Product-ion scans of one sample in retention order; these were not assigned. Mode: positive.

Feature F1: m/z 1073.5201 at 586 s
m=89.0610;h=53
m=115.0759;h=25
m=119.0523;h=24
m=131.0697;h=13
m=133.0856;h=100
m=145.0665;h=14
m=147.0486;h=27
m=159.1012;h=19
m=163.0774;h=33
m=165.0549;h=10
m=167.0542;h=15
m=177.1121;h=63
m=189.0934;h=18
m=203.1262;h=8
m=207.1033;h=60
m=221.1388;h=10
m=223.0629;h=12
m=231.1415;h=17
m=233.1200;h=14
m=234.1276;h=12
m=239.0956;h=12
m=251.1300;h=29
m=277.1467;h=9
m=295.1559;h=21
m=296.1605;h=10
m=299.0609;h=21
m=300.0578;h=8
m=355.0686;h=16
m=357.0613;h=11
m=359.0283;h=11
m=415.0275;h=9
m=427.2366;h=10
m=557.3369;h=8
m=1010.4487;h=8
m=1069.7417;h=8
m=1073.5204;h=33

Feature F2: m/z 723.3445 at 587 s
m=89.0593;h=100
m=119.0543;h=26
m=133.0875;h=94
m=145.0684;h=28
m=147.0464;h=22
m=147.1133;h=22
m=166.0911;h=27
m=167.0564;h=26
m=177.1126;h=34
m=188.1042;h=44
m=203.1273;h=23
m=205.1226;h=28
m=207.1389;h=21
m=221.1387;h=40
m=225.0418;h=31
m=239.0946;h=38
m=239.1491;h=23
m=283.1746;h=32
m=463.2442;h=22
m=525.2874;h=25
m=567.2936;h=31
m=583.2454;h=25
m=587.4554;h=24
m=721.5590;h=35

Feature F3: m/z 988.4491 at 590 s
m=89.0611;h=7
m=119.0530;h=12
m=133.0864;h=23
m=145.0666;h=6
m=147.0484;h=11
m=149.0462;h=4
m=159.1029;h=6
m=163.0794;h=11
m=166.0894;h=4
m=167.0558;h=5
m=177.1115;h=14
m=187.1146;h=4
m=189.0934;h=8
m=191.0751;h=4
m=207.1047;h=12
m=208.1075;h=4
m=221.1371;h=5
m=233.1201;h=5
m=239.0984;h=6
m=251.1314;h=11
m=984.9659;h=8
m=985.4692;h=7
m=985.7148;h=4
m=985.9684;h=13
m=986.4643;h=7
m=988.4490;h=100

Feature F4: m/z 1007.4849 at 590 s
m=87.0473;h=10
m=89.0613;h=32
m=115.0730;h=17
m=119.0515;h=25
m=131.0697;h=11
m=133.0869;h=100
m=144.0794;h=9
m=145.0664;h=14
m=147.0487;h=30
m=148.0478;h=12
m=149.0443;h=9
m=159.1016;h=32
m=163.0790;h=37
m=167.0552;h=13
m=175.1004;h=11
m=177.0853;h=11
m=177.1137;h=41
m=189.0929;h=35
m=207.1065;h=38
m=221.1382;h=18
m=225.0432;h=10
m=233.1202;h=16
m=239.0971;h=14
m=251.1335;h=42
m=283.1724;h=10
m=299.0577;h=24
m=300.0674;h=11
m=313.1727;h=11
m=355.0694;h=12
m=429.0888;h=9
m=513.3054;h=11
m=1007.4759;h=27

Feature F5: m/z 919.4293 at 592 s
m=89.0599;h=36
m=115.0753;h=18
m=119.0519;h=67
m=133.0858;h=100
m=144.0780;h=13
m=145.0678;h=22
m=147.0475;h=65
m=159.1012;h=25
m=163.0785;h=49
m=166.0894;h=9
m=167.0550;h=20
m=177.1107;h=43
m=189.0934;h=31
m=191.0734;h=13
m=207.1042;h=80
m=208.1061;h=13
m=221.1376;h=21
m=225.0415;h=11
m=231.1409;h=9
m=233.1202;h=19
m=239.0936;h=33
m=251.1292;h=44
m=295.1556;h=10
m=299.0616;h=16
m=355.0691;h=13
m=429.0869;h=10
m=557.3387;h=9
m=919.4296;h=24

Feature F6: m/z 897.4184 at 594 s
m=89.0609;h=55
m=115.0760;h=21
m=119.0530;h=72
m=133.0861;h=100
m=145.0681;h=18
m=147.0464;h=54
m=149.0455;h=10
m=159.1008;h=33
m=163.0779;h=60
m=166.0888;h=10
m=167.0567;h=32
m=177.1119;h=42
m=188.1037;h=10
m=189.0939;h=31
m=193.0764;h=10
m=195.0498;h=10
m=207.1046;h=69
m=221.0850;h=10
m=225.0417;h=16
m=233.1183;h=16
m=239.0946;h=41
m=251.1307;h=57
m=295.1573;h=12
m=299.0605;h=19
m=430.0884;h=10

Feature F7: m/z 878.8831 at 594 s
m=89.0608;h=6
m=119.0525;h=5
m=133.0856;h=8
m=144.0759;h=3
m=145.0682;h=2
m=147.0475;h=5
m=159.1002;h=2
m=163.0793;h=5
m=167.0560;h=2
m=177.1121;h=4
m=207.1047;h=8
m=208.1063;h=2
m=225.0417;h=2
m=239.0936;h=3
m=251.1307;h=3
m=299.0643;h=2
m=355.0665;h=2
m=877.3815;h=94
m=878.8818;h=100

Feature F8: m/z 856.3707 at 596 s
m=89.0605;h=1
m=115.0748;h=1
m=119.0525;h=3
m=121.0322;h=1
m=133.0871;h=5
m=145.0687;h=3
m=147.0468;h=4
m=147.0661;h=1
m=163.0794;h=3
m=167.0551;h=2
m=177.1123;h=2
m=189.0921;h=2
m=207.1043;h=5
m=208.1067;h=1
m=209.1044;h=1
m=221.0845;h=1
m=239.0965;h=3
m=251.1302;h=2
m=853.8829;h=1
m=856.3699;h=100

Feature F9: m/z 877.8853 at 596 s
m=89.0607;h=4
m=119.0518;h=7
m=133.0859;h=11
m=145.0693;h=3
m=147.0478;h=6
m=149.0452;h=2
m=163.0784;h=5
m=167.0567;h=4
m=177.1122;h=4
m=189.0965;h=3
m=207.1057;h=7
m=208.1053;h=2
m=209.1048;h=2
m=225.0431;h=2
m=239.0954;h=8
m=251.1285;h=6
m=299.0612;h=2
m=355.0707;h=2
m=877.8840;h=100

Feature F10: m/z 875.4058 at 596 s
m=89.0615;h=74
m=119.0528;h=88
m=131.0743;h=28
m=133.0856;h=87
m=134.0872;h=28
m=147.0480;h=100
m=163.0788;h=91
m=167.0555;h=52
m=177.1108;h=74
m=178.1133;h=20
m=189.0933;h=31
m=207.1054;h=80
m=225.0422;h=34
m=233.1189;h=23
m=239.0945;h=73
m=240.0909;h=26
m=249.1500;h=23
m=251.1330;h=28
m=275.1648;h=24
m=299.0629;h=21
m=355.0694;h=20
m=871.6585;h=29
m=873.0887;h=33

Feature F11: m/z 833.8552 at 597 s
m=89.0585;h=2
m=115.0744;h=3
m=119.0536;h=5
m=133.0860;h=5
m=147.0507;h=6
m=158.9594;h=2
m=159.1004;h=2
m=163.0805;h=2
m=165.0560;h=2
m=167.0585;h=2
m=177.1060;h=2
m=187.1215;h=2
m=189.0946;h=2
m=207.1040;h=4
m=226.9488;h=5
m=239.0947;h=3
m=251.1325;h=2
m=283.1862;h=2
m=429.0841;h=2
m=498.8960;h=2
m=582.9478;h=2
m=833.8555;h=100

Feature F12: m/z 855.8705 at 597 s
m=89.0636;h=3
m=119.0534;h=3
m=133.0870;h=3
m=147.0466;h=5
m=158.9644;h=8
m=163.0788;h=8
m=167.0541;h=5
m=207.0977;h=6
m=208.1083;h=3
m=216.9197;h=5
m=226.9097;h=3
m=226.9511;h=8
m=239.0909;h=4
m=283.2667;h=3
m=354.9267;h=3
m=355.0721;h=4
m=375.3327;h=3
m=416.0542;h=3
m=555.5016;h=3
m=678.6298;h=4
m=834.2079;h=3
m=840.0215;h=3
m=846.6317;h=4
m=855.8694;h=100

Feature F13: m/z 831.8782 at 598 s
m=89.0604;h=27
m=89.0987;h=12
m=119.0511;h=13
m=133.0778;h=19
m=137.0620;h=15
m=145.0699;h=11
m=147.0468;h=23
m=158.9639;h=18
m=163.0717;h=11
m=177.0340;h=11
m=177.1103;h=13
m=195.1111;h=16
m=207.1062;h=16
m=210.1155;h=13
m=216.9226;h=42
m=221.0829;h=18
m=225.0414;h=23
m=226.9504;h=100
m=227.9578;h=11
m=239.0936;h=26
m=284.9148;h=22
m=295.1038;h=14
m=352.8968;h=24
m=362.9264;h=36
m=377.2217;h=13
m=409.2338;h=12
m=420.7917;h=11
m=420.8869;h=15
m=437.0493;h=13
m=515.0421;h=11
m=543.1795;h=11
m=556.8587;h=12
m=765.6160;h=12
m=801.9702;h=12
m=809.0692;h=15

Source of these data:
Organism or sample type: Homo sapiens
Instrument: maXis
Sample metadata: treatment: immunosuppressant therapy after organ transplant; material: face skin swab; clinical group: transplant recipients, chronic illness; method: reverse phase C18, ESI positive, maXis Impact HD; extract: methanol 100%; side: Left; time: clinic visit
Project: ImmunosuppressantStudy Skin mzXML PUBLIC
